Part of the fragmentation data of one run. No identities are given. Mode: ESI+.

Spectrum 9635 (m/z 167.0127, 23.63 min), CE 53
67.037   0.14 / 92.000   0.15 / 103.055   0.18 /
121.084   1.00

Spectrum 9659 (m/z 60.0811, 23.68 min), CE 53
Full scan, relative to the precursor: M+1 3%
54.936   0.01 / 60.081   1.00

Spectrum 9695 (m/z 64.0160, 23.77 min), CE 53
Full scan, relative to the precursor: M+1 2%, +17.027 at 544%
51.007   0.70 / 64.018   1.00

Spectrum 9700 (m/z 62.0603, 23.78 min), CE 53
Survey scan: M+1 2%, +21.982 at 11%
59.122   0.10 / 62.060   1.00

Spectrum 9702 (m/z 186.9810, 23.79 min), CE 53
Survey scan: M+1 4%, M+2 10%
54.010   0.42 / 70.065   1.00 / 88.007   0.47 /
104.882   0.54 / 106.110   0.51 / 146.082   0.68

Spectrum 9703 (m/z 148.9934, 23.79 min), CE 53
56.005   0.84 / 56.493   0.83 / 57.032   0.94 /
63.208   1.00 / 71.079   0.86 / 124.512   0.97 /
133.799   0.93

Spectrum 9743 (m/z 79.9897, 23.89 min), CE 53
52.018   0.81 / 56.442   0.81 / 63.638   0.80 /
64.928   1.00 / 77.081   0.94

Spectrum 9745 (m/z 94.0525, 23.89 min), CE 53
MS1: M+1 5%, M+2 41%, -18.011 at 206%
50.214   0.62 / 51.746   0.55 / 61.895   0.64 /
65.326   0.63 / 92.001   1.00

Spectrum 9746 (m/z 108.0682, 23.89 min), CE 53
63.000   1.00 / 100.916   0.32

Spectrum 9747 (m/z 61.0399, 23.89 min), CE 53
50.661   0.10 / 50.960   0.09 / 51.627   0.10 /
61.040   1.00

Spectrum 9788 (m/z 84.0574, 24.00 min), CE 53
51.612   0.35 / 56.050   1.00 / 71.565   0.32

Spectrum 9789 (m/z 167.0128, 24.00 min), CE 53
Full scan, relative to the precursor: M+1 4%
52.743   0.23 / 54.490   0.20 / 59.681   0.26 /
93.800   0.26 / 104.058   0.54 / 121.084   1.00 /
126.461   0.26 / 145.819   0.27

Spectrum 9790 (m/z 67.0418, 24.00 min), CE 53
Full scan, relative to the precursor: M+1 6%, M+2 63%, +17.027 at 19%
66.034   0.47 / 67.029   1.00 / 67.037   0.20

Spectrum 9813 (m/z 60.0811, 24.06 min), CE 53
60.045   0.06 / 60.056   0.02 / 60.081   1.00

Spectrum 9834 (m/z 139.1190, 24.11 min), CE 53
77.022   0.29 / 81.045   0.36 / 92.111   1.00 /
121.040   0.47

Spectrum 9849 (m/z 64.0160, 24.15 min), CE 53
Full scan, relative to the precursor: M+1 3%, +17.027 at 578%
50.546   0.98 / 52.812   0.91 / 55.742   0.82 /
58.833   1.00 / 58.901   0.82

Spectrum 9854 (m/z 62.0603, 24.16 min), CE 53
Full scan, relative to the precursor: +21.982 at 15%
53.678   0.15 / 62.060   1.00 / 62.063   0.16

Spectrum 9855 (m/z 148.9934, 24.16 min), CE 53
62.726   0.57 / 79.698   0.69 / 92.003   1.00 /
99.773   0.61 / 108.151   0.77

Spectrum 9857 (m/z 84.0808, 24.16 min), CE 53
56.050   0.29 / 84.081   1.00

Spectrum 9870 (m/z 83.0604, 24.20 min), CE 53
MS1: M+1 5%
55.822   0.16 / 83.061   1.00

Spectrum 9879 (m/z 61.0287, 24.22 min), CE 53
51.213   0.15 / 55.644   0.15 / 56.695   0.17 /
61.029   1.00

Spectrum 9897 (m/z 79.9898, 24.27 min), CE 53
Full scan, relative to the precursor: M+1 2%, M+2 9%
53.022   0.69 / 65.361   1.00

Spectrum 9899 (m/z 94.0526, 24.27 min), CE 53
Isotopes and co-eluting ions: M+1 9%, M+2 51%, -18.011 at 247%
51.705   0.77 / 53.026   0.86 / 53.168   0.84 /
54.539   0.73 / 78.577   1.00 / 79.194   0.87

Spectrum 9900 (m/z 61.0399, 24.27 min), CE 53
61.029   0.66 / 61.040   1.00 / 61.085   0.88 /
61.087   0.14

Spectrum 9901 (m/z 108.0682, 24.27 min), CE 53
50.581   0.27 / 56.382   0.29 / 58.879   0.31 /
63.000   1.00 / 82.210   0.35 / 83.347   0.34

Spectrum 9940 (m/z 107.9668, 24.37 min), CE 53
57.037   0.25 / 63.000   1.00

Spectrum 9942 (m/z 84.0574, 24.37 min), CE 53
51.920   0.41 / 56.050   1.00

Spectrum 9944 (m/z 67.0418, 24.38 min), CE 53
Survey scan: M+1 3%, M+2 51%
54.653   0.82 / 64.477   1.00

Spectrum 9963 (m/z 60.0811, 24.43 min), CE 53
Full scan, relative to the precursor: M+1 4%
60.045   0.06 / 60.056   0.02 / 60.081   1.00

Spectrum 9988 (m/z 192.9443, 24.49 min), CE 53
54.280   0.71 / 63.363   0.82 / 83.142   0.80 /
91.055   0.88 / 92.003   1.00 / 121.334   0.86

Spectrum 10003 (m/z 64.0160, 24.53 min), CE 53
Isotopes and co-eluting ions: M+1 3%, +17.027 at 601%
64.019   1.00

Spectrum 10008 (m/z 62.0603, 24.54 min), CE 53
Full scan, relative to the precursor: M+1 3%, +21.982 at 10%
60.919   0.09 / 62.060   1.00

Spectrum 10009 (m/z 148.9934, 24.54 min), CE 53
50.714   0.73 / 53.434   0.70 / 55.118   0.83 /
66.360   0.79 / 69.990   0.84 / 72.892   0.91 /
78.731   0.87 / 83.486   0.90 / 89.450   0.90 /
93.831   0.87 / 107.968   1.00

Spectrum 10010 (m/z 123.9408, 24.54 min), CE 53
77.091   1.00 / 83.060   0.65 / 83.904   0.48 /
92.004   0.70 / 106.029   0.53

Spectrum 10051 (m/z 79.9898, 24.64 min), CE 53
54.103   0.73 / 54.110   0.75 / 62.017   0.79 /
63.298   0.81 / 64.734   1.00 / 67.192   0.83

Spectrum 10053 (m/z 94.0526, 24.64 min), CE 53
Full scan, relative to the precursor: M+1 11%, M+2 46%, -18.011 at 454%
50.988   0.59 / 52.018   1.00 / 69.075   0.71

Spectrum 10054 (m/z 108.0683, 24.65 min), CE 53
50.670   0.31 / 55.253   0.26 / 55.585   0.24 /
60.253   0.24 / 63.000   1.00 / 65.542   0.26 /
83.064   0.26 / 86.723   0.32 / 90.364   0.27

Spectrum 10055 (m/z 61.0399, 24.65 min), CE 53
61.029   0.46 / 61.040   1.00 / 61.085   0.78

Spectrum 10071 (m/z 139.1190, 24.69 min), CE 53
67.059   0.18 / 92.110   1.00 / 121.040   0.24

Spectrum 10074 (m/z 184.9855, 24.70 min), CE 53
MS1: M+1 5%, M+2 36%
86.097   0.94 / 87.864   1.00 / 89.055   0.85 /
92.006   0.91

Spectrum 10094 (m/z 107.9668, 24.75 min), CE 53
63.000   1.00 / 72.081   0.23 / 89.940   0.19

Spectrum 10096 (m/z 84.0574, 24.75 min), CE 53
56.050   1.00 / 56.493   0.58

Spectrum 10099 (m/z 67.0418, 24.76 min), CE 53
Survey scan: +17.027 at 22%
56.853   0.88 / 61.912   1.00

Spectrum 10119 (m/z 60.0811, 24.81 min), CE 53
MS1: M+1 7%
57.034   0.01 / 60.081   1.00

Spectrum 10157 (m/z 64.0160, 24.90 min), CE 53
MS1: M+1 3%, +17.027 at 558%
54.790   0.44 / 61.052   0.41 / 64.018   1.00

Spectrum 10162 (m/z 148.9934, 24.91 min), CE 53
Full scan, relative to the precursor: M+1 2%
66.525   0.74 / 70.588   0.81 / 83.751   0.90 /
92.645   0.93 / 107.967   0.88 / 108.402   0.95 /
127.204   0.82 / 142.649   1.00

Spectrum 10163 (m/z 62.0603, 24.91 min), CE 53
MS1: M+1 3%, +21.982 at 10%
51.103   0.09 / 55.051   0.12 / 62.060   1.00

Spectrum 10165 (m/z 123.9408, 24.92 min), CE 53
59.068   0.63 / 61.065   0.42 / 77.091   1.00 /
80.049   0.54 / 83.060   0.45

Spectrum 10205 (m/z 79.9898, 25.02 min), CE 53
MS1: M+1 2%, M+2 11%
53.022   0.93 / 67.422   1.00

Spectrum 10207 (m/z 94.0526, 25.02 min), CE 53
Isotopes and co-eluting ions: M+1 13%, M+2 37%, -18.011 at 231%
52.019   1.00

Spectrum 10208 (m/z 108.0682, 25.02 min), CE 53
63.000   1.00 / 67.042   0.43 / 67.968   0.37 /
72.081   0.48 / 92.081   0.46

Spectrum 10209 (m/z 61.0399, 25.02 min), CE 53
50.153   0.11 / 50.764   0.10 / 61.040   1.00

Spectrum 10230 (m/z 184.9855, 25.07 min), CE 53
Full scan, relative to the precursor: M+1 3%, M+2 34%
56.118   0.61 / 60.814   0.52 / 61.928   0.57 /
66.139   0.63 / 67.153   0.61 / 76.130   0.59 /
76.135   0.68 / 91.227   0.54 / 92.003   1.00 /
112.326   0.68 / 143.574   0.76 / 154.526   0.64

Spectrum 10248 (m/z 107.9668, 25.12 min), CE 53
63.000   1.00 / 100.116   0.25

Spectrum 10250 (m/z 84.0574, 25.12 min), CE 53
56.050   1.00

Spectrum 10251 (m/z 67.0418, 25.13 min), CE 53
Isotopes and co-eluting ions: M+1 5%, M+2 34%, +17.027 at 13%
58.489   0.95 / 60.362   1.00 / 60.366   0.91

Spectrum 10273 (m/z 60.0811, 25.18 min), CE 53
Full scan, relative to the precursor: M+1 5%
60.045   0.05 / 60.056   0.02 / 60.081   1.00

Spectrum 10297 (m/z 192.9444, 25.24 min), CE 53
51.828   0.47 / 54.857   0.43 / 65.817   0.43 /
66.103   0.53 / 72.184   0.55 / 73.393   0.51 /
73.870   0.47 / 86.714   0.61 / 92.003   1.00 /
92.260   0.60 / 96.343   0.46 / 102.236   0.50 /
102.383   0.57 / 144.711   0.47 / 183.127   0.60

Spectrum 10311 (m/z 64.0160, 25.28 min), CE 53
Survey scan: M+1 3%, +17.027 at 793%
64.018   1.00

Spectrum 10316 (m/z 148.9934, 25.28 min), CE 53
54.987   0.67 / 92.003   1.00 / 129.083   0.85 /
136.099   0.88

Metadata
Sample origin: Mus musculus
Mass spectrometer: Thermo Q Exactive Orbitrap
Preparation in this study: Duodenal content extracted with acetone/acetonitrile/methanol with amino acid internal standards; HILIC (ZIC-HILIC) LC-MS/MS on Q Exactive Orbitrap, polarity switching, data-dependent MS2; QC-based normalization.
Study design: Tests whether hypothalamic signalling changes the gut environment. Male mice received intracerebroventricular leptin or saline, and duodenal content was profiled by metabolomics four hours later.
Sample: treatment: intracerebroventricular leptin; material: duodenum intestinal content; time: 4 h after injection; dose: 3 µg per mouse
Dataset: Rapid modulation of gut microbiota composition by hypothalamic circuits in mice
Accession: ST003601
